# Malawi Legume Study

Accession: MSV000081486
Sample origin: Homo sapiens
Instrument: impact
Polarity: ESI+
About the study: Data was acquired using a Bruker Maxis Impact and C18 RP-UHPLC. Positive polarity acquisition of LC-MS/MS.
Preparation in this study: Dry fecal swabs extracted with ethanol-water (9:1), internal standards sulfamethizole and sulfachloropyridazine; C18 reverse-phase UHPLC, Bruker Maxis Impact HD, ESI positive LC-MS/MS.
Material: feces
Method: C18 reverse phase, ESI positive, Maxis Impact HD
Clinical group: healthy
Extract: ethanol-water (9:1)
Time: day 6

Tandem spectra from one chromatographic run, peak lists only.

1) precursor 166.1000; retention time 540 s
83.0567 | 6; 107.0576 | 3; 109.0785 | 2; 124.0667 | 8; 124.0869 | 73; 125.0715 | 14; 126.0789 | 3; 148.0877 | 4; 151.0100 | 4; 166.0974 | 100

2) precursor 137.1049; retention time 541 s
96.0703 | 6; 110.0690 | 10; 123.0798 | 5; 137.1065 | 100

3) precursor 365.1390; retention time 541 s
90.9763 | 22; 141.0954 | 2; 158.9516 | 2; 167.1042 | 3; 184.8858 | 4; 195.1166 | 2; 207.0922 | 2; 208.9158 | 3; 211.0192 | 3; 226.9522 | 10; 230.9486 | 2; 241.0859 | 2; 252.8734 | 4; 254.8670 | 3; 267.0018 | 2; 277.1326 | 3; 280.2958 | 2; 287.0670 | 3; 293.1726 | 2; 307.0545 | 2; 339.0204 | 2; 347.1312 | 3; 363.1677 | 2; 363.2155 | 2; 365.1344 | 100

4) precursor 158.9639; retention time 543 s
90.9769 | 100; 135.0538 | 13; 135.9669 | 9

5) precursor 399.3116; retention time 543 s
123.0428 | 3; 128.9493 | 3; 138.0650 | 3; 147.0157 | 3; 155.1988 | 4; 167.0671 | 3; 167.0874 | 3; 178.0913 | 3; 179.1024 | 3; 184.8869 | 10; 190.8968 | 3; 195.9695 | 3; 213.1228 | 2; 233.0194 | 6; 235.9292 | 4; 241.9386 | 4; 255.1123 | 4; 309.1693 | 4; 325.1841 | 3; 334.9808 | 3; 337.1062 | 5; 339.1720 | 3; 353.2119 | 3; 360.1889 | 3; 397.1631 | 3; 397.2572 | 7; 397.3040 | 7; 399.3073 | 100

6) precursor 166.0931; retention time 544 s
107.0599 | 9; 124.0605 | 7; 124.0864 | 100; 125.0684 | 9; 125.0874 | 12; 148.0847 | 6; 166.0963 | 97

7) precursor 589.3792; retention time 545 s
81.0285 | 5; 108.9779 | 3; 184.8861 | 4; 226.9523 | 10; 252.8847 | 5; 352.8021 | 5; 459.2206 | 3; 587.2603 | 3; 587.5504 | 100; 589.3746 | 17

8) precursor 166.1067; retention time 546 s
83.0599 | 3; 85.0375 | 8; 107.0602 | 5; 124.0860 | 100; 124.1150 | 3; 125.0838 | 16; 148.0843 | 9; 149.0667 | 6

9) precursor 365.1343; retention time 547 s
80.9540 | 3; 90.9744 | 12; 105.0674 | 2; 133.0847 | 2; 140.0200 | 2; 158.9536 | 2; 184.8852 | 2; 194.0655 | 2; 196.0869 | 2; 197.0733 | 2; 202.9038 | 1; 213.9314 | 2; 222.9748 | 2; 226.9513 | 5; 227.9559 | 2; 237.1221 | 2; 243.1048 | 3; 244.1039 | 2; 252.8869 | 2; 287.0570 | 2; 295.1138 | 2; 307.1539 | 2; 324.3343 | 2; 349.7200 | 2; 360.6637 | 2; 363.1447 | 2; 363.1826 | 5; 365.1354 | 100

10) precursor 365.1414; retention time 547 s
90.9736 | 62; 94.0285 | 18; 158.0182 | 12; 158.9635 | 100; 159.9644 | 12; 162.9977 | 16; 168.0792 | 10; 179.1002 | 21; 184.8881 | 47; 193.0941 | 15; 226.9513 | 40; 229.0787 | 9; 243.1058 | 12; 252.8785 | 29; 265.0976 | 14; 281.0646 | 11; 291.1407 | 18; 296.8978 | 13; 297.1343 | 21; 305.1761 | 14; 320.8678 | 18; 321.2854 | 12; 321.9814 | 8; 322.9459 | 10; 343.2467 | 8; 363.1371 | 18; 363.2112 | 9; 363.2961 | 13

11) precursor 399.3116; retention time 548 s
86.0537 | 4; 90.9746 | 7; 104.0052 | 3; 123.0456 | 2; 146.9975 | 3; 161.0607 | 3; 168.0405 | 4; 184.8889 | 6; 190.8992 | 4; 195.0627 | 3; 204.9858 | 2; 226.9566 | 3; 233.0307 | 2; 233.0884 | 5; 283.1808 | 3; 301.1693 | 3; 312.1893 | 4; 336.2792 | 3; 339.1364 | 3; 357.9894 | 5; 397.2033 | 3; 397.2508 | 4; 397.2980 | 5; 397.4478 | 4; 399.3076 | 100

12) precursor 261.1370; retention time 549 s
90.9773 | 49; 91.9794 | 47; 115.9648 | 100; 132.0252 | 42; 149.0132 | 42; 177.0126 | 56; 187.1249 | 67; 216.1321 | 73; 218.0725 | 60; 233.1685 | 62; 244.1173 | 40; 251.9055 | 44; 259.1111 | 51

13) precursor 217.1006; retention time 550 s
80.9477 | 100; 90.9734 | 13; 125.0721 | 11; 136.0890 | 16; 140.0482 | 12; 148.9366 | 15; 161.1033 | 16; 189.1128 | 20; 200.1996 | 17

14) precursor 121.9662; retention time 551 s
81.0460 | 7; 82.0661 | 13; 83.0593 | 8; 121.9661 | 100

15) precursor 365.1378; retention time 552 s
90.9793 | 4; 97.1029 | 3; 108.9875 | 2; 136.0315 | 3; 158.9685 | 11; 160.9614 | 2; 162.0199 | 2; 163.0033 | 4; 170.0359 | 3; 172.0258 | 2; 181.0866 | 2; 184.0511 | 4; 184.8866 | 6; 212.1212 | 3; 226.9462 | 6; 230.9907 | 2; 243.1004 | 3; 249.1031 | 2; 280.2093 | 2; 284.0589 | 3; 320.1744 | 2; 363.2787 | 2; 365.1358 | 100

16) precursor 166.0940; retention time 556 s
124.0867 | 100; 125.0726 | 7; 125.0887 | 10; 148.0861 | 4

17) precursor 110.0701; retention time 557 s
92.0453 | 10; 97.0114 | 29; 110.0699 | 100

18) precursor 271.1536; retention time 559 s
116.1019 | 20; 118.9705 | 14; 121.0740 | 22; 132.0599 | 14; 135.0027 | 26; 147.0779 | 23; 148.0872 | 39; 149.0725 | 26; 151.9932 | 17; 166.1036 | 29; 173.0706 | 14; 189.1131 | 12; 202.0070 | 16; 204.0724 | 14; 211.1257 | 20; 227.0121 | 15; 230.1396 | 100; 231.1210 | 44; 238.8135 | 16; 244.1157 | 20; 245.0800 | 17; 252.8746 | 29; 269.0707 | 21; 271.1512 | 50

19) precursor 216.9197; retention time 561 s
80.9475 | 100; 82.9425 | 13; 90.9771 | 33; 95.0587 | 12; 122.0827 | 9; 135.9238 | 9; 137.0505 | 14; 140.0741 | 10; 148.0784 | 12; 158.9479 | 12; 160.0872 | 11; 161.1085 | 16; 162.0988 | 10; 163.0924 | 12; 174.1005 | 12; 187.1269 | 14; 189.1185 | 11; 215.1008 | 12; 215.1253 | 14

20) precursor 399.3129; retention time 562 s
80.9476 | 6; 93.0692 | 4; 104.0067 | 4; 137.0610 | 5; 152.0083 | 4; 158.9614 | 14; 179.8997 | 4; 184.8886 | 7; 185.0375 | 4; 226.9545 | 7; 228.1658 | 4; 231.9447 | 4; 247.0365 | 6; 258.0691 | 5; 263.9543 | 4; 263.9801 | 5; 265.9074 | 3; 294.9396 | 3; 310.9868 | 4; 327.1984 | 4; 330.1674 | 4; 337.1022 | 8; 343.0744 | 4; 361.1961 | 4; 382.1412 | 4; 397.2555 | 4; 397.2954 | 4; 399.3093 | 100

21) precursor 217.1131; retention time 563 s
80.9464 | 100; 82.9453 | 12; 90.9756 | 44; 134.0739 | 25; 157.0265 | 14; 164.0488 | 13; 175.1003 | 15; 189.1177 | 19; 215.1426 | 11

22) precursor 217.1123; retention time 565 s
80.9475 | 61; 90.9769 | 100; 109.0755 | 13; 135.0982 | 22; 147.0880 | 12; 148.1130 | 13; 149.0663 | 15; 151.9365 | 10; 157.0721 | 15; 169.0001 | 12; 177.0717 | 20; 178.0822 | 13; 200.1232 | 15

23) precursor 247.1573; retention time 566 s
87.9780 | 4; 123.0868 | 4; 124.0349 | 4; 124.0862 | 100; 125.0909 | 17; 145.9403 | 3; 148.0847 | 8; 149.0872 | 5; 165.1189 | 6; 189.1166 | 13; 203.0688 | 4; 206.1335 | 9

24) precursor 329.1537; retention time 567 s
87.9755 | 7; 90.9750 | 18; 105.0043 | 5; 124.0882 | 5; 149.0585 | 19; 158.9627 | 18; 159.9676 | 7; 165.1106 | 7; 181.0831 | 6; 183.0643 | 8; 183.1406 | 5; 190.9478 | 6; 191.0973 | 6; 197.0749 | 8; 203.0245 | 8; 207.1249 | 7; 247.9032 | 6; 263.8957 | 5; 272.1704 | 6; 283.1520 | 9; 284.1606 | 5; 286.9911 | 6; 299.1212 | 6; 324.9698 | 5; 327.1294 | 6; 327.1739 | 6; 327.2009 | 6; 329.1575 | 100

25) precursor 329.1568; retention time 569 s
90.9762 | 24; 97.0736 | 6; 105.0337 | 5; 106.0094 | 8; 123.0456 | 5; 125.0166 | 4; 137.0555 | 6; 149.0596 | 23; 155.9676 | 7; 158.9665 | 12; 159.0371 | 6; 181.0814 | 6; 182.0509 | 7; 183.0868 | 5; 184.0598 | 7; 191.9033 | 5; 195.9709 | 6; 197.0763 | 11; 207.1266 | 5; 255.1212 | 7; 263.0475 | 5; 269.1965 | 7; 283.0839 | 5; 291.1597 | 6; 312.1795 | 5; 327.0620 | 5; 327.1450 | 9; 329.1561 | 100

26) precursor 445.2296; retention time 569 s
90.9744 | 7; 111.0809 | 7; 163.1118 | 7; 173.9813 | 6; 177.0330 | 6; 179.0708 | 9; 184.8861 | 6; 195.9674 | 10; 209.0845 | 10; 226.9565 | 12; 239.0909 | 8; 240.0749 | 6; 255.1111 | 8; 283.1195 | 6; 295.1874 | 7; 315.1010 | 9; 333.1032 | 9; 351.1478 | 8; 381.2160 | 5; 383.1147 | 6; 389.1770 | 8; 399.2340 | 26; 400.2015 | 6; 442.2731 | 10; 442.6981 | 6; 443.1796 | 10; 443.2604 | 16; 443.3365 | 100

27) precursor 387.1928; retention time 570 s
101.0689 | 10; 117.0169 | 9; 136.0481 | 14; 137.0565 | 10; 148.0152 | 32; 155.9617 | 15; 168.0244 | 16; 177.1070 | 11; 185.0846 | 12; 195.9783 | 12; 215.9852 | 12; 223.0990 | 10; 237.1096 | 10; 238.1397 | 10; 243.1829 | 9; 250.0947 | 8; 255.1246 | 14; 300.1169 | 7; 316.1997 | 13; 341.1931 | 30; 341.9736 | 8; 343.1962 | 13; 347.2881 | 10; 352.2253 | 9; 371.2329 | 8; 385.2025 | 21; 385.2569 | 100; 385.3715 | 10

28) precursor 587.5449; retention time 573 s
174.9986 | 5; 175.0296 | 4; 185.8893 | 4; 195.9732 | 4; 216.9155 | 6; 217.9143 | 4; 226.9476 | 8; 240.9846 | 4; 263.9601 | 8; 300.9471 | 4; 331.2567 | 6; 332.1504 | 5; 337.0985 | 5; 345.1889 | 6; 365.7571 | 4; 368.9571 | 6; 430.2766 | 4; 494.9024 | 11; 543.1083 | 4; 554.3698 | 5; 584.0373 | 5; 584.3818 | 8; 584.4193 | 7; 584.5883 | 5; 584.7198 | 5; 585.0768 | 6; 585.5091 | 6; 587.5483 | 100

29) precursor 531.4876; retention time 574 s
82.9447 | 4; 90.9788 | 11; 140.9801 | 5; 144.0779 | 5; 148.0125 | 4; 158.9595 | 6; 181.0811 | 4; 183.1172 | 4; 189.0183 | 4; 191.0182 | 5; 194.1686 | 5; 226.9518 | 46; 228.9607 | 5; 233.0193 | 4; 263.9595 | 6; 295.9478 | 4; 362.9058 | 5; 375.1860 | 4; 386.1484 | 4; 420.9081 | 4; 436.9329 | 4; 454.9453 | 6; 487.0273 | 4; 495.9346 | 4; 522.3204 | 4; 529.2586 | 4; 529.3825 | 9; 531.4874 | 100

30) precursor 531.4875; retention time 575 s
80.9458 | 2; 90.9761 | 3; 101.0708 | 2; 113.0447 | 2; 158.9636 | 2; 184.8894 | 3; 185.1138 | 2; 188.0108 | 2; 195.9704 | 2; 213.9204 | 2; 226.9510 | 22; 247.0961 | 2; 248.1063 | 2; 258.8955 | 3; 263.9669 | 2; 298.9747 | 3; 312.0097 | 2; 330.0303 | 2; 337.0959 | 2; 342.8160 | 2; 380.1974 | 2; 436.9379 | 3; 488.9960 | 2; 528.5179 | 2; 529.3058 | 2; 529.3683 | 2; 529.4094 | 2; 531.4871 | 100
